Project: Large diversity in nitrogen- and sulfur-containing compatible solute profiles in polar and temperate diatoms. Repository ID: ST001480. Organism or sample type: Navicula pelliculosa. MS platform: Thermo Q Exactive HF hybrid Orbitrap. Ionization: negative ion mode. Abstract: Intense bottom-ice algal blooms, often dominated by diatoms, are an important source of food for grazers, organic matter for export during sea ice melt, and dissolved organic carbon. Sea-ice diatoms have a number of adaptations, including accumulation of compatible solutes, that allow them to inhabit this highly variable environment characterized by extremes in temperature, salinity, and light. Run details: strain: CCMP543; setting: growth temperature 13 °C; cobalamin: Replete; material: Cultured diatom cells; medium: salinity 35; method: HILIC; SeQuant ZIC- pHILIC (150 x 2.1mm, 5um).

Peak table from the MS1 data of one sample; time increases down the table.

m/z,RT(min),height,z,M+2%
143.071,2.69,4.1e5,-,-
117.055,2.69,4.1e5,-,-
60.979,2.69,3.3e5,-,-
201.124,2.69,2.7e5,-,-
199.097,2.69,2.6e5,-,-
168.041,2.69,2.4e5,-,-
531.245,2.69,2.3e5,-,-
99.044,2.69,1.8e5,-,-
325.059,2.69,1.2e5,-,-
243.160,2.71,6.5e5,-,-
187.097,2.71,2.2e5,-,-
227.474,2.71,2.2e5,-,-
137.035,2.71,2.0e5,-,-
185.082,2.71,1.6e5,-,-
215.129,2.71,1.5e5,-,-
61.011,2.72,1.8e5,-,-
215.092,2.72,1.6e5,-,-
96.008,2.72,1.5e5,-,-
89.023,2.73,1.2e5,-,-
72.008,2.73,1.1e5,-,-
167.057,2.77,1.2e5,-,-
100.039,2.77,8.3e4,-,-
60.947,2.78,4.2e5,-,-
210.059,2.78,4.0e5,-,-
90.970,2.78,1.5e5,-,-
64.000,2.78,1.3e5,-,-
107.060,2.78,1.2e5,-,-
74.993,2.81,2.5e5,-,-
114.935,2.83,5.5e5,-,-
61.027,2.83,3.8e5,-,-
214.081,2.83,2.5e5,-,-
115.039,2.83,2.0e5,-,-
61.005,2.87,2.1e5,-,-
120.056,2.90,5.4e5,-,-
131.035,2.90,3.7e5,-,-
159.067,2.90,3.3e5,-,-
157.051,2.90,3.2e5,-,-
163.062,2.90,2.5e5,-,-
72.992,2.90,1.4e5,-,-
169.098,2.90,1.3e5,-,-
